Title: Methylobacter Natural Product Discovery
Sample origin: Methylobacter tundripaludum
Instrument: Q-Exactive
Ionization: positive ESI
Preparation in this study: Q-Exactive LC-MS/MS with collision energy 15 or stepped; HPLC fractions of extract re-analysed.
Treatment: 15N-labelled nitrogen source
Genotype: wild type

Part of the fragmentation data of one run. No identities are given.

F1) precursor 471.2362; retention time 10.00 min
# BIG PEAKS (> 25 %)
80.0363 83.0855 85.0648 91.9267 140.1283 172.2121 181.8926 189.0155 219.8692 223.9837 240.1510 256.2640 263.8089 300.7091 313.1399 315.1555 315.2937 320.7307 321.3264 346.1426 357.8509 405.1304 453.2869 471.2354
# MID-SIZE PEAKS (5–25 %)
60.0397 101.9986 193.8944 221.0389 260.1713 277.9986

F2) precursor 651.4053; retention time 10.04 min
# BIG PEAKS (> 25 %)
177.0880 207.0987 283.1505 337.1588 619.3785
# MID-SIZE PEAKS (5–25 %)
55.0526 70.0920 115.9821 120.9048 123.0991 129.8398 133.0858 135.1420 135.8832 160.1846 176.8938 190.8878 202.9560 223.8442 261.1064 267.9889 273.3432 294.1166 344.7800 357.3136 382.2852 389.9330 405.4462 412.2999 426.3620 477.1280 498.7431 507.6690 515.9343 573.7889 578.0549

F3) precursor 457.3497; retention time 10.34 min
# BIG PEAKS (> 25 %)
315.1563 457.3505
# MID-SIZE PEAKS (5–25 %)
171.0055 183.1358 189.0160 267.1382 331.1516 411.2508
# SMALL PEAKS (≤ 5 %)
57.0704 80.9481 83.0857 89.0599 91.9270 197.1151 301.1407 345.1314

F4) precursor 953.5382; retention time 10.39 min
# BIG PEAKS (> 25 %)
177.0885 207.0991 283.1511
# MID-SIZE PEAKS (5–25 %)
253.1408
# SMALL PEAKS (≤ 5 %)
237.1096 301.1614 329.1930 337.1591

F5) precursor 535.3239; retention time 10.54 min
# BIG PEAKS (> 25 %)
535.3253
# MID-SIZE PEAKS (5–25 %)
142.9390 479.2622
# SMALL PEAKS (≤ 5 %)
75.9005 81.0477 85.0509 88.0963 96.8858 102.9341 128.9730 134.0632 145.1830 183.1747 195.1074 207.9062 215.0863 218.0262 235.2290 283.7180 308.3365 428.8694 441.7248 451.4035 479.1218 485.5544

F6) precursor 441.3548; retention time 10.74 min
# BIG PEAKS (> 25 %)
441.3557
# MID-SIZE PEAKS (5–25 %)
54.8955 85.1014 87.0443 91.9278 115.0757 123.0118 130.0187 195.9095 202.1078 204.0326 204.2285 206.1521 226.8170 238.0996 243.1280 246.3021 330.1103 335.0010 351.1245 362.3253 371.1661 378.8793 390.0135 396.3502 400.3276 411.2874 429.1175

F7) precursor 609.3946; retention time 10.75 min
# BIG PEAKS (> 25 %)
177.0887 207.0993 283.1513
# SMALL PEAKS (≤ 5 %)
69.9585 82.0448 86.9471 89.0599 89.0738 99.9860 104.0835 104.8984 122.1250 123.0000 133.0862 150.0201 163.0730 219.2515 234.2051 253.1408 261.7647 265.0463 345.7180 356.9697 361.9861 407.6929 449.9402 458.0848 461.3131 466.3739 497.1010 584.3516

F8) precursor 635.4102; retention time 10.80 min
# BIG PEAKS (> 25 %)
177.0888 207.0995 283.1516
# MID-SIZE PEAKS (5–25 %)
253.1410
# SMALL PEAKS (≤ 5 %)
89.0599

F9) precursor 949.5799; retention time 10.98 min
# BIG PEAKS (> 25 %)
177.0887 207.0993 283.1513
# MID-SIZE PEAKS (5–25 %)
253.1411 301.1617
# SMALL PEAKS (≤ 5 %)
237.1098 269.1358

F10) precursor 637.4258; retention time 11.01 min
# BIG PEAKS (> 25 %)
177.0887 207.0994 283.1514
# MID-SIZE PEAKS (5–25 %)
253.1410
# SMALL PEAKS (≤ 5 %)
337.1596

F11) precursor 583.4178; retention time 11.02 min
# BIG PEAKS (> 25 %)
177.0888 207.0995
# MID-SIZE PEAKS (5–25 %)
89.0600 95.0719 120.0953 127.1054 163.0731 182.2054 183.9481 186.8405 194.1087 198.1521 240.9606 262.1450 269.2033 278.2899 290.2382 302.0176 308.3132 334.2861 353.2788 360.7796 369.1625 378.9258 407.3118 417.0999 436.4683 449.9344 458.8920 469.6686 485.3541 503.3642 511.7242 515.6086 562.5325 567.6104

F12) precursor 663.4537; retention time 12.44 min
# BIG PEAKS (> 25 %)
439.2038 495.2664
# MID-SIZE PEAKS (5–25 %)
57.0703 327.0781 383.1412 551.3290

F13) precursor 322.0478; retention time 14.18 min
# BIG PEAKS (> 25 %)
308.0317 322.0477
# MID-SIZE PEAKS (5–25 %)
278.0214
# SMALL PEAKS (≤ 5 %)
290.0213

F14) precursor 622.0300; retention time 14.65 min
# BIG PEAKS (> 25 %)
540.0054 622.0288
# MID-SIZE PEAKS (5–25 %)
125.9914 135.8977 136.1794 155.8080 170.2174 177.8051 185.9491 190.1778 204.9692 224.9808 227.1217 238.8737 257.0633 289.9421 314.7498 331.9531 383.0804 393.9702 413.9771 449.4199 451.1533 455.9868 468.4778 477.9895 488.2212 490.5624 531.4647 550.0508 550.3790 551.7785 582.9699 597.7924 599.1345

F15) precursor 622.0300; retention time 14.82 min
# BIG PEAKS (> 25 %)
540.0049 622.0289
# MID-SIZE PEAKS (5–25 %)
125.8988 136.9103 168.1187 204.9742 236.1327 246.2898 252.9447 265.0975 269.9360 289.9420 292.3321 324.1731 331.9529 351.9599 351.9648 365.6704 368.6830 374.2359 393.9702 405.3498 438.0024 441.7881 442.6996 450.7000 457.9829 477.9882 484.9264 523.0934 525.1507 538.1062 540.8105 543.1210 608.7907 618.7343

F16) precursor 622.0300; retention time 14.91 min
# BIG PEAKS (> 25 %)
540.0054 622.0286
# MID-SIZE PEAKS (5–25 %)
65.9590 79.0856 107.8994 125.9913 140.1670 145.8797 162.9957 168.8922 174.1198 177.9885 184.1760 190.0179 217.8191 231.2665 240.7934 276.0045 310.7645 311.3788 327.2041 351.1552 357.0533 391.0368 401.8988 404.4493 435.9805 469.0691 475.2729 482.8177 483.7876 490.3035 581.8097 592.6443

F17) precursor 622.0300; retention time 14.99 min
# BIG PEAKS (> 25 %)
622.0291
# MID-SIZE PEAKS (5–25 %)
131.9347 145.1475 168.1070 208.9859 226.0661 256.2921 269.9362 275.0058 281.8330 290.9261 305.2212 307.1276 307.2454 348.7555 370.1635 393.9702 403.7385 409.4246 413.9764 415.4734 455.9873 477.9890 485.5549 491.4525 520.9512 540.0056 543.3494 585.7991 596.7407 603.9900
# SMALL PEAKS (≤ 5 %)
205.0807 210.0097 259.0768 287.2280 495.2515
